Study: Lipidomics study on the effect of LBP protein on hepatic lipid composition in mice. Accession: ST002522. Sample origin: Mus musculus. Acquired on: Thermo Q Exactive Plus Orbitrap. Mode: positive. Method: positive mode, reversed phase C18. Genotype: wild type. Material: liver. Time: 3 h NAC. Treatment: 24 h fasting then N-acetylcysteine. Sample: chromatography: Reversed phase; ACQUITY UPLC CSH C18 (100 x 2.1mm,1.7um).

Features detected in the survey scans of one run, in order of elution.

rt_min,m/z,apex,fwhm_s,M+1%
5.04,583.3533,6.6e5,10,35
5.06,567.3790,5.2e6,11,33
5.06,545.3974,1.8e6,10,56
5.06,590.4560,8.1e5,10,35
5.09,434.3045,2.9e6,10,32
5.09,471.1045,6.4e5,10,36
5.11,574.4371,5.2e6,9,42
5.11,473.3171,3.1e6,9,32
5.11,518.3751,2.9e6,9,34
5.11,560.4217,2.1e6,9,38
5.16,579.3791,1.6e6,9,35
5.16,593.3956,1.2e6,8,38
5.18,411.3437,1.8e6,10,29
5.25,605.3957,1.5e6,10,37
5.55,580.4327,1.8e6,10,37
5.57,385.2728,9.8e6,8,26
5.57,867.5156,4.1e6,8,57
5.57,912.5731,3.6e6,8,59
5.57,889.4970,2.9e6,10,59
5.57,849.5050,1.1e6,11,59
5.57,911.4792,7.9e5,10,55
5.57,928.8295,7.7e5,44,-
5.57,968.6360,6.6e5,8,71
5.59,774.5628,2.0e6,8,51
5.59,668.5104,1.4e6,12,47
5.59,640.4780,7.4e5,11,-
5.62,645.4337,1.5e6,33,39
5.66,816.5725,1.0e6,22,-
5.66,926.8145,9.3e5,44,77
5.66,904.8279,7.0e5,47,-
5.76,360.3226,3.8e6,8,22
5.76,697.6569,7.5e5,7,58
5.78,814.5577,2.3e6,12,55
5.78,321.3143,2.1e6,8,24
5.78,528.4975,1.4e6,8,36
5.78,643.4184,1.2e6,16,52
5.78,778.4999,9.9e5,17,59
5.78,269.2257,8.1e5,14,21
5.78,810.5264,7.3e5,8,54
5.80,822.5627,5.0e6,14,55
5.80,774.5628,4.4e6,8,43
5.80,790.5580,2.5e6,11,48
5.80,624.4467,2.3e6,7,36
5.80,796.5101,2.2e6,16,55
5.80,638.4623,1.7e6,8,26
5.80,825.5051,1.4e6,12,49
5.80,762.5053,1.2e6,22,55
5.80,417.3717,9.8e5,8,24
5.80,780.5147,8.9e5,16,50
5.80,482.3232,7.4e5,16,-
5.82,361.2727,5.8e6,10,26
5.82,843.5152,5.6e6,10,48
5.82,586.4672,2.2e6,8,52
5.82,647.5122,7.6e5,8,51
5.82,422.2929,6.8e5,11,26
5.85,524.3702,2.1e6,15,31
5.85,865.4974,1.6e6,8,51
5.85,590.4411,1.4e6,10,42
5.85,758.5677,1.2e6,17,48
5.85,520.3389,9.3e5,17,35
5.85,842.5873,7.2e5,11,36
5.85,887.4808,7.0e5,10,53
5.87,513.5346,4.9e6,9,36
5.87,798.5625,3.8e6,11,46
5.87,898.7831,2.4e6,24,-
5.87,872.7681,2.4e6,24,65
5.87,496.3389,2.2e6,15,32
5.87,875.7870,1.9e6,22,-
5.87,780.5525,1.6e6,7,46
5.87,782.5671,1.1e6,15,48
5.87,897.7720,8.2e5,20,-
5.87,232.0610,8.2e5,7,-
5.87,848.7680,7.9e5,23,-
5.87,612.4242,7.0e5,8,-
5.89,820.5470,2.8e6,8,47
5.89,796.5462,1.2e6,11,51
5.89,750.5059,1.1e6,8,47
5.89,546.3523,9.7e5,7,37
5.89,544.3387,9.7e5,13,34
5.89,518.3207,9.5e5,7,35
5.89,868.6038,9.1e5,8,51
5.92,886.5568,7.4e6,6,51
5.92,844.5492,2.0e6,8,53
5.92,798.5243,1.5e6,8,51
5.92,387.2893,1.4e6,6,21
5.92,869.5310,1.4e6,6,-
5.92,879.7390,1.3e6,9,61
5.92,629.4386,1.1e6,20,35
5.92,604.4595,9.8e5,8,-
5.92,877.7245,9.6e5,11,66
5.92,425.3591,9.6e5,8,27
5.92,846.5599,9.3e5,11,55
5.92,568.3386,8.8e5,19,37
5.92,627.4229,8.8e5,23,50
5.92,848.5776,7.5e5,12,50
5.92,542.3210,7.4e5,7,-
5.92,905.7546,7.3e5,13,63
5.92,622.4670,6.9e5,16,46
5.92,562.4486,6.6e5,9,-
5.94,297.2781,3.3e6,8,20
